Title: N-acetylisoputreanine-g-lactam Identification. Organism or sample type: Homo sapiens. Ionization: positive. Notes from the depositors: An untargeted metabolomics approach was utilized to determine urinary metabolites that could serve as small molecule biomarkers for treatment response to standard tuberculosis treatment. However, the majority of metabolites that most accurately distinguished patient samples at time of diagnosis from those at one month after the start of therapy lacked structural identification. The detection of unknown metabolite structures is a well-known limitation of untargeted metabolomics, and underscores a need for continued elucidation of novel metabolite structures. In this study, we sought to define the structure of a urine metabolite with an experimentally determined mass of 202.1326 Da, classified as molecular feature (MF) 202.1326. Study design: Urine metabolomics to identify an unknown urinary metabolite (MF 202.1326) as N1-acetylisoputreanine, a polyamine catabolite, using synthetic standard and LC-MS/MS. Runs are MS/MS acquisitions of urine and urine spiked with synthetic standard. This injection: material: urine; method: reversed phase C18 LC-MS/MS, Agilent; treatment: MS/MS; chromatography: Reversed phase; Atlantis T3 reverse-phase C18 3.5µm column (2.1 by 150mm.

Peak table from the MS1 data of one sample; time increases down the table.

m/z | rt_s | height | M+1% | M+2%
102.107 | 1186 | 3.4e3 | - | -
61.155 | 1189 | 5.1e3 | - | -
125.039 | 1189 | 4.3e3 | - | -
117.070 | 1189 | 3.1e3 | - | -
159.067 | 1193 | 4.4e3 | - | -
143.058 | 1199 | 3.8e3 | - | -
256.179 | 1204 | 5.2e3 | - | -
338.258 | 1204 | 3.7e3 | 25 | -
239.152 | 1205 | 2.7e4 | 12 | -
102.106 | 1205 | 3.7e3 | - | -
261.134 | 1206 | 4.3e3 | 15 | -
205.193 | 1211 | 5.1e3 | - | -
139.051 | 1214 | 3.1e3 | - | -
185.131 | 1224 | 5.6e3 | - | -
102.106 | 1227 | 4.1e3 | - | -
136.054 | 1228 | 3.9e3 | - | -
125.040 | 1231 | 4.7e3 | - | -
134.099 | 1232 | 3.7e3 | - | -
139.054 | 1233 | 3.2e3 | - | -
143.058 | 1242 | 3.4e3 | - | -
115.075 | 1258 | 5.7e3 | - | -
116.111 | 1260 | 3.1e3 | - | -
102.108 | 1260 | 3.8e3 | - | -
139.052 | 1262 | 3.5e3 | - | -
134.100 | 1280 | 3.6e3 | - | -
102.110 | 1283 | 4.2e3 | - | -
110.035 | 1284 | 3.2e3 | - | -
117.069 | 1286 | 3.1e3 | - | -
300.206 | 1288 | 1.7e4 | 18 | -
283.179 | 1288 | 1.6e4 | - | -
145.046 | 1288 | 3.2e3 | - | -
115.074 | 1293 | 5.5e3 | - | -
115.077 | 1294 | 5.2e3 | - | -
143.057 | 1295 | 4.3e3 | - | -
136.053 | 1295 | 3.4e3 | - | -
136.056 | 1297 | 3.5e3 | - | -
136.054 | 1301 | 4.0e3 | - | -
165.038 | 1302 | 3.1e3 | - | -
212.120 | 1305 | 1.3e4 | - | -
110.031 | 1307 | 3.1e3 | - | -
212.970 | 1310 | 3.1e3 | - | -
145.045 | 1310 | 3.1e3 | - | -
102.109 | 1311 | 3.9e3 | - | -
159.065 | 1312 | 3.1e3 | - | -
328.165 | 1315 | 6.3e3 | - | -
102.109 | 1316 | 3.6e3 | - | -
136.054 | 1327 | 3.9e3 | - | -
110.035 | 1335 | 3.1e3 | - | -
180.071 | 1339 | 7.7e3 | - | -
102.110 | 1341 | 4.1e3 | - | -
185.046 | 1346 | 4.3e3 | - | -
102.107 | 1348 | 3.9e3 | - | -
102.110 | 1350 | 4.1e3 | - | -
212.969 | 1352 | 3.2e3 | - | -
327.206 | 1356 | 5.7e3 | 20 | -
344.232 | 1357 | 1.6e4 | 18 | -
136.054 | 1361 | 3.8e3 | - | -
88.077 | 1363 | 3.8e3 | - | -
159.067 | 1366 | 3.5e3 | - | -
102.108 | 1369 | 3.9e3 | - | -
117.071 | 1369 | 3.1e3 | - | -
143.057 | 1370 | 4.7e3 | - | -
183.061 | 1379 | 3.4e3 | - | -
143.055 | 1381 | 4.2e3 | - | -
183.065 | 1381 | 3.4e3 | - | -
125.041 | 1382 | 4.2e3 | - | -
372.190 | 1383 | 3.4e3 | - | -
205.028 | 1383 | 5.7e3 | - | -
149.119 | 1384 | 1.1e4 | - | -
110.033 | 1385 | 3.2e3 | - | -
73.066 | 1385 | 8.2e3 | - | -
183.065 | 1391 | 3.2e3 | - | -
225.161 | 1394 | 3.2e3 | - | -
212.969 | 1401 | 3.6e3 | - | -
183.060 | 1402 | 3.4e3 | - | -
249.124 | 1406 | 9.5e3 | - | -
73.066 | 1406 | 7.2e3 | - | -
185.131 | 1406 | 1.1e4 | - | -
227.143 | 1406 | 5.1e3 | 15 | -
159.068 | 1408 | 3.1e3 | - | -
388.259 | 1414 | 9.3e3 | 15 | -
134.100 | 1421 | 4.0e3 | - | -
143.056 | 1422 | 4.4e3 | - | -
183.058 | 1423 | 3.8e3 | - | -
117.068 | 1424 | 3.1e3 | - | -
110.035 | 1428 | 3.7e3 | - | -
165.039 | 1430 | 6.0e3 | - | -
183.062 | 1430 | 3.6e3 | - | -
143.058 | 1430 | 4.4e3 | - | -
183.060 | 1438 | 3.8e3 | - | -
176.994 | 1440 | 3.1e3 | - | -
128.110 | 1443 | 7.7e3 | - | -
212.968 | 1444 | 3.6e3 | - | -
125.038 | 1444 | 3.4e3 | - | -
100.260 | 1451 | 7.1e3 | - | -
102.111 | 1452 | 4.7e3 | - | -
136.054 | 1453 | 4.2e3 | - | -
115.076 | 1459 | 5.6e3 | - | -
143.057 | 1460 | 4.4e3 | - | -
183.063 | 1460 | 3.7e3 | - | -
432.286 | 1464 | 4.0e3 | 28 | -
183.060 | 1482 | 4.1e3 | - | -
145.046 | 1484 | 3.2e3 | - | -
125.041 | 1487 | 3.8e3 | - | -
183.060 | 1491 | 3.6e3 | - | -
117.067 | 1493 | 3.2e3 | - | -
61.155 | 1495 | 5.7e3 | - | -
145.048 | 1499 | 3.3e3 | - | -
185.130 | 1502 | 6.0e3 | - | -
117.070 | 1505 | 3.4e3 | - | -
84.028 | 1509 | 3.0e3 | - | -
183.058 | 1511 | 3.2e3 | - | -
125.041 | 1514 | 3.3e3 | - | -
102.111 | 1515 | 4.9e3 | - | -
145.050 | 1518 | 3.6e3 | - | -
125.039 | 1521 | 3.5e3 | - | -
101.061 | 1529 | 3.6e3 | - | -
183.059 | 1533 | 3.5e3 | - | -
125.042 | 1541 | 3.2e3 | - | -
101.060 | 1541 | 3.1e3 | - | -
183.064 | 1542 | 3.4e3 | - | -
159.067 | 1543 | 1.0e4 | - | -
236.117 | 1544 | 5.9e3 | - | -
102.112 | 1545 | 5.1e3 | - | -
189.053 | 1545 | 3.2e3 | - | -
117.070 | 1554 | 3.2e3 | - | -
115.077 | 1557 | 5.2e3 | - | -
145.049 | 1560 | 3.4e3 | - | -
125.040 | 1561 | 3.3e3 | - | -
102.110 | 1565 | 4.5e3 | - | -
183.063 | 1565 | 3.7e3 | - | -
152.104 | 1566 | 3.2e3 | - | -
144.102 | 1567 | 3.3e3 | - | -
128.110 | 1569 | 6.4e3 | - | -
145.044 | 1569 | 3.4e3 | - | -
61.155 | 1570 | 5.9e3 | - | -
115.077 | 1574 | 5.0e3 | - | -
230.992 | 1575 | 3.2e3 | - | -
145.050 | 1575 | 3.2e3 | - | -
125.040 | 1576 | 3.6e3 | - | -
163.044 | 1576 | 3.1e3 | - | -
183.059 | 1578 | 3.8e3 | - | -
128.109 | 1581 | 8.8e3 | - | -
139.051 | 1581 | 4.5e3 | - | -
136.055 | 1581 | 4.1e3 | - | -
61.154 | 1588 | 5.8e3 | - | -
183.059 | 1589 | 3.6e3 | - | -
152.104 | 1594 | 3.4e3 | - | -
158.193 | 1594 | 5.3e3 | - | -
145.047 | 1596 | 3.5e3 | - | -
84.961 | 1599 | 4.3e3 | - | -
194.999 | 1600 | 3.1e3 | - | -
230.993 | 1602 | 3.5e3 | - | -
117.069 | 1602 | 3.2e3 | - | -
102.972 | 1602 | 3.1e3 | - | -
101.060 | 1603 | 3.2e3 | - | -
61.154 | 1606 | 6.1e3 | - | -
136.057 | 1608 | 3.8e3 | - | -
84.027 | 1612 | 3.6e3 | - | -
152.103 | 1612 | 3.3e3 | - | -
102.109 | 1616 | 4.6e3 | - | -
183.059 | 1617 | 3.9e3 | - | -
117.071 | 1618 | 3.6e3 | - | -
218.973 | 1620 | 3.8e3 | - | -
228.994 | 1622 | 5.7e3 | - | -
183.058 | 1624 | 3.6e3 | - | -
125.040 | 1624 | 3.4e3 | - | -
194.999 | 1625 | 3.3e3 | - | -
143.057 | 1629 | 6.2e3 | - | -
207.114 | 1631 | 3.2e3 | - | -
152.101 | 1634 | 3.4e3 | - | -
117.071 | 1636 | 3.4e3 | - | -
230.993 | 1636 | 3.1e3 | - | -
212.969 | 1638 | 4.2e3 | - | -
110.033 | 1639 | 6.2e3 | - | -
102.112 | 1639 | 5.6e3 | - | -
144.102 | 1640 | 3.3e3 | - | -
134.100 | 1641 | 5.0e3 | - | -
100.350 | 1641 | 3.3e3 | - | -
218.970 | 1644 | 3.9e3 | - | -
189.053 | 1644 | 3.5e3 | - | -
183.057 | 1648 | 3.9e3 | - | -
152.104 | 1648 | 3.6e3 | - | -
102.112 | 1652 | 5.1e3 | - | -
218.970 | 1652 | 3.6e3 | - | -
195.000 | 1653 | 3.1e3 | - | -
100.357 | 1655 | 3.5e3 | - | -
145.042 | 1656 | 3.3e3 | - | -
255.032 | 1660 | 3.1e3 | - | -
185.045 | 1661 | 6.9e3 | - | -
183.054 | 1662 | 3.9e3 | - | -
218.975 | 1662 | 3.4e3 | - | -
139.051 | 1663 | 4.7e3 | - | -
159.066 | 1663 | 4.3e3 | - | -
101.061 | 1663 | 3.3e3 | - | -
122.075 | 1665 | 4.7e3 | - | -
136.055 | 1669 | 3.9e3 | - | -
218.971 | 1670 | 3.2e3 | - | -
183.058 | 1671 | 3.7e3 | - | -
115.078 | 1673 | 5.5e3 | - | -
